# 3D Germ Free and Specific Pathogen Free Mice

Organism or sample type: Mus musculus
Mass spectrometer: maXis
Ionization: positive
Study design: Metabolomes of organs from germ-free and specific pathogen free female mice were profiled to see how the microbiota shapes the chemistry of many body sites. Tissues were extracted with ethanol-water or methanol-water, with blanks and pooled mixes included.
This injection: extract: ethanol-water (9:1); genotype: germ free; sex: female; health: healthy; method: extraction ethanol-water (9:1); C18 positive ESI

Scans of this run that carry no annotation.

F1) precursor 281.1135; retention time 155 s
83.0645 10
84.0874 10
87.0607 8
88.0445 8
91.0584 18
92.0734 9
93.0744 9
95.0903 9
100.0594 11
102.0607 9
104.0603 9
108.9161 8
110.0760 12
112.0521 7
112.0795 9
112.1047 11
119.0729 9
120.0847 100
121.0866 22
122.1003 8
129.1071 17
130.0695 18
131.0532 7
142.0717 11
144.0821 16
149.0294 9
157.0651 10
160.0838 12
166.0845 13
172.0750 15
173.0898 10
176.0750 8
187.1098 8
188.9251 8
221.0249 8
244.0335 9

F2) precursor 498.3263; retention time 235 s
105.8634 11
110.0740 29
116.0718 22
120.0830 28
130.0673 13
130.0855 12
155.0841 12
173.1276 22
189.1299 11
202.1342 14
208.0725 13
226.0832 12
227.0855 12
227.1819 11
228.1171 14
229.1240 14
229.1537 100
230.1621 28
236.1181 11
240.1918 11
244.0954 12
264.1370 12
265.1071 11
269.1324 12
273.1321 11
282.1409 13
310.1913 11
311.0566 13
328.2204 13
335.7756 12
338.1145 11
356.2695 11
362.1619 11
372.1793 13
379.1915 12
390.6846 12

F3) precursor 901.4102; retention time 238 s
199.1075 32
200.1075 30
227.1516 17
277.1814 17
277.8735 17
282.1465 23
286.8956 18
288.1258 24
297.1607 16
315.9067 18
318.1677 100
319.1649 24
350.1542 18
368.2286 21
435.1995 24
438.1830 16
451.2312 25
453.2082 23
465.2310 34
495.3203 21
509.2590 25
532.3718 16
538.2473 26
539.2416 32
566.2526 28
567.2455 21
580.4218 17
584.2313 17
599.3392 21
681.3005 26
682.4788 18
764.3288 17
764.4484 20
782.3594 18
899.5380 22
901.4034 32

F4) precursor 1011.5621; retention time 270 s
126.0260 14
133.1046 12
201.0930 14
213.1266 14
214.1203 12
235.0932 13
256.2339 12
282.7226 13
359.1913 12
451.2653 15
462.2712 48
463.2787 14
470.1101 13
478.2664 37
479.2531 14
480.2759 22
496.2727 100
496.3298 23
497.2745 25
498.2932 42
499.2926 15
500.2746 17
514.2844 13
516.3274 13
521.2761 12
524.3077 13
536.2578 13
558.2633 13
747.8702 12
827.7931 13
880.6813 13
884.5108 14
884.5500 16
888.7325 12
927.2639 13
1009.5647 12

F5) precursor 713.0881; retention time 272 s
101.0743 18
104.0576 19
136.0774 18
136.0980 22
165.0514 19
166.0796 17
169.1342 19
187.1463 100
197.1345 17
201.0734 20
207.1363 17
215.1381 41
284.1718 18
294.1566 17
300.1876 21
302.1718 29
328.1922 19
334.1501 17
343.2334 20
369.1757 18
413.2040 19
422.6672 24
423.1669 19
448.7312 23
458.1805 25
459.1880 17
496.2759 24
510.3511 17
552.2357 18
563.7912 18
569.3271 18
591.7863 22
626.1882 17
641.6732 18
674.3354 19
703.8371 19

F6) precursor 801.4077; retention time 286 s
120.0833 12
201.0812 10
208.0578 8
209.1546 9
229.1267 8
250.1103 10
265.9716 9
283.1263 10
285.1636 9
355.2267 8
389.2199 10
462.2643 100
463.2680 29
464.2712 16
464.3208 8
480.1898 9
480.2760 62
480.3829 14
481.2783 12
496.2708 9
498.2822 59
499.2875 19
502.2448 9
516.3011 14
516.3801 10
517.2968 16
533.3239 8
538.2795 16
539.2971 13
554.2198 9
554.2490 9
564.2756 8
570.2146 10
690.3884 10
718.3854 10
753.4069 8

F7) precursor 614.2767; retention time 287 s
95.0882 22
127.0854 17
129.1033 18
135.1209 19
175.0792 20
197.1685 18
208.0668 29
213.1698 30
227.1461 30
227.1711 21
241.1938 21
319.2484 21
337.2537 50
337.3144 17
343.2731 17
388.2366 16
395.1844 18
420.2190 22
426.2140 18
457.1361 18
462.2659 100
463.2662 50
464.2706 28
480.2762 31
481.2804 21
482.2740 21
498.2829 53
502.1580 18
516.1772 25
548.1914 20
554.2461 66
555.2436 25
571.2222 30
573.2305 24
574.2313 27
576.2001 18

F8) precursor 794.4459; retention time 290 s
91.0615 20
143.1192 19
172.0808 24
197.1408 24
199.1847 34
200.1440 19
207.1132 28
215.1394 25
227.1853 20
233.1617 21
245.0811 19
263.1404 100
264.1367 32
285.1776 21
312.1306 19
329.0782 21
344.1985 22
362.2077 23
388.3427 23
392.2187 20
419.2301 36
420.2316 50
420.3254 19
421.2469 23
448.7264 19
487.3022 26
504.3154 25
514.3218 25
515.3105 24
520.2687 21
532.3223 35
538.2781 19
570.2374 20
633.3336 32
644.3691 23
794.4542 22

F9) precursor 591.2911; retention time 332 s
93.0736 10
113.1023 9
127.0540 11
142.9408 16
144.9374 9
145.1021 9
157.0998 10
166.0613 10
174.1468 8
178.1303 10
187.1042 10
203.0820 8
211.1508 12
223.1665 10
229.1902 10
232.1457 10
249.1242 11
271.0532 8
274.8101 8
295.1933 11
308.1396 11
354.2163 9
379.1682 8
397.3014 8
472.3378 11
491.2184 8
512.2289 8
530.6070 8
533.2661 8
548.2938 8
551.7156 9
552.2761 9
559.6441 11
570.2606 9
587.2946 9
591.2931 100

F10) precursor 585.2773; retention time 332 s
121.1028 7
122.0299 9
126.9712 7
153.0994 7
211.1575 8
225.1038 7
225.1307 11
227.1094 6
229.2443 8
262.1088 7
270.1082 8
283.1400 7
297.1223 19
299.1477 7
300.2627 7
309.8692 7
352.3221 10
356.1532 8
360.9145 8
373.2000 8
397.2340 7
409.1683 8
451.2764 7
469.3074 7
482.3243 7
488.3257 16
505.3179 7
506.3298 8
511.3205 7
525.2176 7
530.3918 7
541.4313 7
549.2438 7
567.2614 11
569.2663 7
585.2742 100

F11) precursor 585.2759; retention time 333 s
86.0989 12
95.0883 12
95.9742 15
109.0738 16
111.0800 12
111.1198 15
165.1302 15
184.9299 16
192.0442 15
242.9012 13
279.1572 13
279.2070 15
283.1702 12
285.6980 11
297.1384 27
298.1104 14
299.1375 14
323.1694 11
345.2834 14
345.8894 13
371.2154 12
389.1185 15
395.1924 13
444.1397 12
446.2326 15
469.2948 16
470.2643 12
471.3407 12
485.3764 13
505.3168 13
506.3282 12
507.3100 14
537.2673 13
567.2684 16
568.2698 13
585.2794 100

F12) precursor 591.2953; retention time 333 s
97.0345 10
99.9917 11
126.8973 8
127.0966 8
129.1011 8
139.0165 9
142.9424 22
143.9436 11
144.9446 9
155.1105 9
164.0311 9
173.1384 14
183.1528 8
213.1263 10
237.1118 9
254.2170 8
279.1505 9
320.2280 8
337.1174 8
408.2842 9
409.1764 9
413.3447 10
414.3354 9
421.1569 9
455.0010 10
455.8536 12
471.3611 9
513.4264 9
527.2606 9
532.1559 9
579.6840 9
581.9597 9
585.2828 11
589.2861 10
589.3293 8
591.2950 100

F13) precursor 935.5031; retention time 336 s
117.0600 9
140.1439 13
209.1522 8
249.0681 8
301.1870 13
338.1077 8
341.1629 11
376.3638 8
396.2408 8
412.2951 7
438.8857 10
491.3689 11
519.1270 8
527.2658 9
543.3533 8
592.0936 11
609.2225 8
652.8137 8
653.0524 8
661.2106 7
675.0371 7
681.9859 9
691.8535 10
704.0954 12
729.0504 11
778.0067 9
781.9428 13
783.1217 11
821.9582 9
823.1155 9
870.2928 8
896.9712 10
901.2389 10
913.5320 8
933.5150 8
935.4962 100

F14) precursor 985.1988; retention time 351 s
79.9903 11
215.1375 100
216.1453 11
246.0902 9
275.1562 13
279.1306 10
279.1937 11
286.1731 12
311.2214 9
317.7321 11
319.1900 10
331.2126 9
358.1555 11
373.2384 12
375.2072 13
419.2506 9
486.2877 9
574.1312 10
600.8460 10
620.8757 9
639.0209 9
640.3482 10
650.7220 15
681.2170 11
715.4271 9
744.3832 21
760.0901 9
761.4993 10
773.9855 10
810.9891 11
819.9580 12
829.1765 9
832.3736 9
855.5010 14
876.9780 10
956.4591 9

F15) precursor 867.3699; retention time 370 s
337.2274 5
437.1940 8
453.1677 100
454.1693 27
454.2330 5
455.1676 15
495.2233 4

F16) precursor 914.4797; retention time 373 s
119.0883 9
131.0873 9
184.0769 9
190.0661 12
197.1213 14
201.1718 10
281.9141 11
301.2973 9
309.1317 8
325.7835 9
359.2572 100
360.2581 24
360.3036 10
361.2570 9
390.3196 11
410.1504 11
418.7823 13
437.1831 11
438.2000 12
455.2304 8
476.7660 9
491.3026 9
495.1801 9
496.3207 12
500.2750 33
503.1328 9
503.1819 8
505.2683 8
521.2078 8
544.2520 9
583.1644 11
664.1988 8
680.1700 8
715.0822 8
850.5494 10
884.2639 10

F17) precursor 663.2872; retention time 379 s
86.1007 4
95.0911 5
104.1089 10
108.9907 6
109.1110 5
110.1120 6
111.0820 4
129.1033 4
135.1174 4
146.9853 5
147.0195 4
149.1311 5
155.0312 4
157.1844 5
161.1416 5
173.0179 4
190.1754 4
191.1856 5
217.0708 5
219.2668 4
229.1750 5
236.2034 4
259.0763 5
266.1728 5
286.8817 5
290.8548 4
337.2733 100
337.3362 5
338.2748 16
339.2901 4
379.2880 7
505.2309 22
506.2318 6
564.3079 13
565.3119 5
603.2014 4

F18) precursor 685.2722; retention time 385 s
93.0738 13
121.1075 10
133.1024 10
176.9943 21
178.0034 10
195.0053 33
248.7829 11
256.9564 35
261.2284 11
269.0391 39
274.9657 13
278.1093 10
293.9795 10
319.2086 10
330.9968 28
331.9947 14
336.3303 12
337.2726 70
338.2782 38
349.0058 89
350.0072 15
351.0103 12
362.1854 10
378.2561 12
423.0410 13
439.2229 17
440.2254 13
457.2379 14
513.2587 15
531.2742 62
532.2756 11
535.1879 10
537.1902 11
593.2286 15
667.2691 26
685.2760 100

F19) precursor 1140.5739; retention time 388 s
221.7583 5
310.0304 4
317.2860 5
337.2719 100
338.2742 34
407.9391 5
478.2907 71
478.3705 4
479.2931 28
480.2992 5
501.2761 6
520.3307 8
521.3499 5
522.2635 4
542.3108 12
543.3188 6
592.2798 5
645.2886 8
663.2883 5
664.2972 6

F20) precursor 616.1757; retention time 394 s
140.0733 5
184.0826 3
213.0685 4
226.1133 3
240.1027 3
279.1275 3
295.0571 3
296.1268 2
313.2815 3
331.1623 3
336.1367 4
337.9541 3
383.1698 2
390.3393 3
406.2187 3
421.0961 2
430.6913 2
459.0768 2
474.2071 3
483.1241 3
494.8295 3
498.1578 3
498.2313 3
507.1449 2
515.1489 3
515.5416 3
522.3794 3
557.1645 31
558.1672 17
571.6102 3
596.2411 3
598.1551 3
600.2134 3
614.1829 6
614.2766 5
616.1769 100

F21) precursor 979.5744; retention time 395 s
104.1095 8
155.0116 8
159.8973 9
169.9048 8
184.0768 8
216.0553 8
263.2443 7
293.1949 8
306.2734 7
337.2735 18
338.2674 11
361.2711 20
362.2729 12
418.3500 8
441.2376 12
460.2798 13
478.2915 64
479.2916 45
484.2737 30
485.2742 11
497.3162 11
502.2916 100
502.3403 9
503.2931 20
504.2921 9
504.3985 8
506.3155 7
520.3357 7
525.2759 8
537.7916 8
542.3194 23
543.3286 19
544.3343 8
616.1681 7
617.1850 7
712.2391 8

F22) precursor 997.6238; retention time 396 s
104.1110 32
105.1121 8
105.8777 6
184.0709 12
273.1408 9
282.0338 5
396.3112 6
433.2230 8
480.3745 6
484.2468 6
494.3113 8
503.3326 7
509.2411 6
510.2913 6
520.2861 7
520.3416 100
520.4135 13
521.3406 46
522.3533 17
522.4284 8
524.0153 5
526.2905 8
530.8265 5
532.2885 7
542.3168 14
543.3290 6
544.3328 10
545.3362 6
552.2337 5
566.3162 7
568.3386 6
569.3381 6
590.3264 5
591.3090 5
617.1709 7
822.4467 6

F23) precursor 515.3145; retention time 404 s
86.1018 20
104.1143 21
121.1074 9
146.8440 9
146.9835 59
149.0150 10
153.1169 10
184.0732 38
184.1336 11
185.0789 12
200.1526 10
203.0795 11
204.1858 10
209.0833 10
217.9183 10
240.0998 10
247.2488 9
258.2680 10
259.2017 13
298.1623 9
313.2731 44
314.2805 10
315.2784 11
335.2154 9
337.2729 10
338.2942 9
366.1834 10
389.1348 11
393.2232 10
450.1933 12
457.2432 10
459.2466 100
460.2560 14
460.3216 9
471.2436 10
499.9323 10

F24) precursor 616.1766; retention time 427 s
112.1448 13
133.0932 17
140.0649 10
181.0953 10
184.0862 14
223.2055 11
270.1218 11
270.8868 13
275.1105 11
276.0048 15
292.3048 11
295.1939 12
315.1796 11
322.2624 12
335.0772 11
335.1172 13
343.2701 11
345.2005 14
345.2433 10
347.2592 22
371.2256 11
458.2512 10
459.2505 12
460.2449 10
461.2561 11
498.8929 11
509.3321 10
520.0425 14
544.0627 10
557.1666 28
558.1768 17
558.2598 12
559.1586 12
592.7941 11
613.2822 11
616.1746 100

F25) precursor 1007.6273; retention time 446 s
104.1100 6
184.0752 9
341.3041 8
464.3119 8
482.3228 28
483.3229 6
504.3016 7
524.3694 100
525.3752 32
526.2891 23
526.3749 8
527.2865 7
547.3539 4

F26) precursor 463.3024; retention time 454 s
107.0902 15
124.1229 7
124.9992 8
129.0698 10
138.1136 11
140.0711 7
142.0637 8
142.9488 7
155.0316 10
191.0954 11
199.0968 20
227.0471 9
229.1394 7
234.1860 10
239.0938 7
248.9397 12
255.0010 14
256.2086 12
275.1337 13
292.2880 10
294.3164 7
298.1660 11
327.2495 8
335.1793 9
337.1759 11
337.2715 17
347.1853 7
357.2151 13
377.1898 8
398.3926 8
418.2623 10
419.2589 9
424.2188 7
437.1887 8
461.2649 7
463.3022 100

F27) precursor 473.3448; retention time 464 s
121.0702 9
123.0444 10
134.9871 8
164.0822 5
164.9312 9
175.0847 10
183.0401 8
184.0742 10
195.0421 6
198.2140 7
213.0685 7
245.1092 7
253.2610 7
271.0928 7
291.2283 7
293.1787 7
297.0922 7
307.1916 5
313.0023 5
315.0695 5
329.9336 5
332.1651 7
339.1611 6
345.2357 7
349.2622 8
351.1594 5
365.0885 5
367.2986 8
396.2367 7
409.8124 6
410.3196 7
430.8357 5
439.2356 5
453.0742 6
456.3041 5
473.3421 100

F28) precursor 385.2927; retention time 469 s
95.0904 9
107.0511 10
109.0719 10
109.1052 10
114.0941 7
122.1093 10
123.0798 6
131.0966 12
133.1071 10
135.0797 7
140.0735 10
147.0176 8
151.1507 7
151.9142 8
171.1228 6
175.0797 8
184.0286 8
193.8836 6
213.1501 9
226.0478 9
233.0376 8
255.2043 8
285.2419 6
286.1558 10
292.7878 10
305.1607 11
321.2540 7
324.3268 25
325.3429 7
328.1960 6
333.2787 10
341.2404 7
345.2436 9
363.3061 7
376.8695 8
385.2901 100

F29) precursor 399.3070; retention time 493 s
95.0885 9
108.0964 17
131.0875 10
135.1213 9
135.9729 7
140.1135 8
148.0437 8
164.9348 13
167.1470 8
170.0999 8
171.1463 13
175.1008 9
185.1356 9
187.1185 12
192.9990 11
217.0654 7
227.1819 10
231.2205 8
233.0832 13
273.1131 9
283.2579 9
296.2932 18
297.2934 9
311.2959 10
318.1441 9
332.1765 11
340.0591 9
341.1670 7
347.2928 8
357.2391 8
365.2980 7
369.1873 8
379.3149 15
397.1360 8
397.2469 12
399.3081 100

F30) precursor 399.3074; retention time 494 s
75.9765 10
93.0757 7
95.0896 10
116.0215 10
127.0767 7
128.9840 9
133.0061 9
135.8246 9
137.0924 7
142.9488 9
147.0874 7
161.1320 10
165.0488 8
172.0002 7
179.1403 7
189.0264 11
189.1631 7
213.0049 7
234.1465 9
247.0921 7
248.7672 7
267.0889 7
275.8695 9
284.8794 8
287.1587 8
289.8733 12
296.2939 9
308.2939 7
311.2955 11
317.1945 7
322.2880 9
356.2778 8
367.2952 8
380.3195 7
397.1359 7
399.3068 100

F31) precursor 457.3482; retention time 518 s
119.0926 11
123.1195 9
125.0680 9
140.0805 11
148.1161 9
150.1065 9
164.9415 9
173.0524 9
183.0617 8
187.0964 8
203.1136 8
205.0816 8
211.1406 9
223.1699 11
234.0734 12
263.1241 13
268.0936 11
268.7971 9
281.2339 9
296.3152 9
301.1492 8
313.1361 10
326.2433 10
329.2842 13
341.2108 8
365.1724 9
412.2872 8
413.2646 11
413.3252 9
417.2825 9
420.3625 8
439.3775 10
454.4931 8
455.2458 12
455.2912 8
457.3509 100

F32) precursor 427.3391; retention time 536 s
80.0598 12
107.0820 12
122.0851 11
124.1185 12
145.1006 12
148.0461 13
158.0834 18
163.0757 9
179.1510 15
184.9953 10
189.0116 17
194.1218 9
197.0825 10
202.0358 11
221.1997 10
225.0925 9
231.1208 10
233.1226 12
233.2350 10
241.0990 10
242.1496 10
256.1515 12
260.1020 13
289.9648 10
292.1488 13
293.1383 10
295.1566 13
324.3290 29
339.1616 14
349.1996 14
366.1952 10
389.3352 11
400.0212 10
404.1946 13
425.2772 20
427.3398 100

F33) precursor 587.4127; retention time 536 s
97.0700 10
124.0078 13
129.0382 10
151.0750 10
172.9322 10
207.0964 11
216.1410 11
242.0721 12
247.0522 12
257.1355 10
271.1816 13
279.1627 11
284.2725 11
293.0328 11
301.1340 13
304.2170 11
307.2234 17
317.2654 11
319.2371 11
321.2042 11
335.1976 12
337.1073 10
346.7263 10
347.2151 12
349.1810 10
372.2454 10
398.3809 10
400.0848 11
421.2592 25
422.2551 13
448.2832 10
473.2662 11
530.3397 16
547.2997 12
548.3559 11
587.4099 100

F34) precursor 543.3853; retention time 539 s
91.0312 11
104.0694 14
125.0101 12
148.0869 12
149.0221 11
152.1541 11
165.0588 11
177.1316 11
184.0789 14
184.9841 12
186.9194 11
200.2424 11
224.0286 13
231.1294 14
242.9323 12
253.1027 10
261.1412 13
265.1742 11
282.1277 11
315.1827 14
321.1109 11
322.1340 12
335.2551 12
335.2952 14
343.2402 11
357.0693 16
369.2706 10
370.0885 10
371.2328 10
377.2239 12
398.3166 15
481.9099 15
487.2723 11
496.3762 13
521.4708 11
543.3828 100

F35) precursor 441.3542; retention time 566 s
65.0955 16
92.0678 17
97.0679 16
107.0860 16
111.1220 18
127.0834 18
139.1105 13
142.9535 16
164.9670 12
181.0796 12
212.0949 14
218.8613 14
237.1122 12
239.2631 12
240.2723 15
255.1183 14
263.2173 16
273.1457 18
290.1338 12
303.0909 13
303.1497 13
305.2473 13
307.2162 12
311.1448 13
325.0774 18
334.3317 17
340.3339 12
349.3516 13
371.2486 13
373.3927 13
375.2811 11
382.1979 11
398.2020 13
438.5029 25
439.3567 15
441.3525 100

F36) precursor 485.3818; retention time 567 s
125.1037 16
132.1136 15
135.1213 11
139.1552 9
143.9821 9
153.1294 9
169.0335 9
184.0772 10
184.9803 10
189.1249 13
219.1733 11
221.0873 11
229.1908 9
234.9777 11
251.1306 9
275.0877 12
287.0038 8
287.1284 9
288.9502 12
294.2182 12
305.2406 9
315.1834 9
341.3065 13
343.1913 9
343.2704 8
346.3267 9
359.1126 8
369.3401 9
373.1549 12
373.2355 10
378.2601 12
417.2697 11
425.3005 13
483.3346 11
483.5225 11
485.3799 100

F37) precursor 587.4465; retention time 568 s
95.0885 8
105.9905 8
138.1044 9
143.0154 12
151.1459 7
154.1074 9
166.1309 10
177.1346 10
196.0458 7
207.0992 8
208.1332 9
217.1299 9
225.1342 9
236.1675 8
243.1776 8
257.0175 9
257.1674 9
263.1952 8
265.1822 9
283.1375 9
295.2385 11
310.2236 9
333.2787 7
339.7915 8
349.3147 8
395.1697 10
415.3000 9
417.3279 9
423.1960 9
431.0385 10
437.2388 7
451.1264 8
542.4832 9
555.7587 8
585.2794 7
587.4467 100

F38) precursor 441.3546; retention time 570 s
59.0145 11
96.0621 11
109.1073 13
125.0260 13
133.0953 10
135.1190 9
141.0658 11
158.9820 16
165.1614 15
167.0398 14
175.1492 14
181.0558 14
197.0994 13
221.1170 11
223.0930 11
233.2199 12
241.2288 9
245.0661 10
254.0942 10
267.1184 12
300.2844 15
301.1806 11
303.2229 10
307.1364 12
353.1931 9
372.2533 11
375.3625 10
378.2526 14
399.2426 12
399.3220 10
405.3586 13
424.1455 11
438.2289 11
438.4949 12
439.5114 13
441.3546 100

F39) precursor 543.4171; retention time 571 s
90.0685 12
111.0822 10
128.0712 11
157.0892 11
165.0640 13
170.9355 9
183.0662 16
207.0704 10
216.0940 9
224.0973 9
225.0775 12
234.1155 11
238.2184 12
239.0936 10
258.1339 10
259.1334 11
267.1180 13
275.2061 10
284.8255 12
300.1943 12
300.7525 12
337.2018 13
345.2063 11
356.2213 11
401.2263 12
419.3156 12
429.3970 10
469.2568 11
482.2596 10
482.3621 12
497.3428 11
500.4258 10
525.5465 10
541.3942 9
541.4200 14
543.4214 100

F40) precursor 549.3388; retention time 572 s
95.0903 24
99.0856 17
113.1384 18
123.1150 16
137.0620 17
139.0784 45
140.0831 16
144.1800 16
158.0108 20
167.0757 44
179.0789 19
183.0663 77
184.0797 16
185.0833 100
216.1495 18
251.1240 17
305.1811 17
307.2718 17
318.1941 16
326.0852 19
326.1139 16
343.1227 16
371.1489 18
379.2044 36
434.2655 28
437.2218 24
439.2335 44
489.3231 16
491.3301 70
492.3434 24
495.2787 17
501.4224 18
505.3873 17
546.3763 24
547.3891 30
549.3362 61
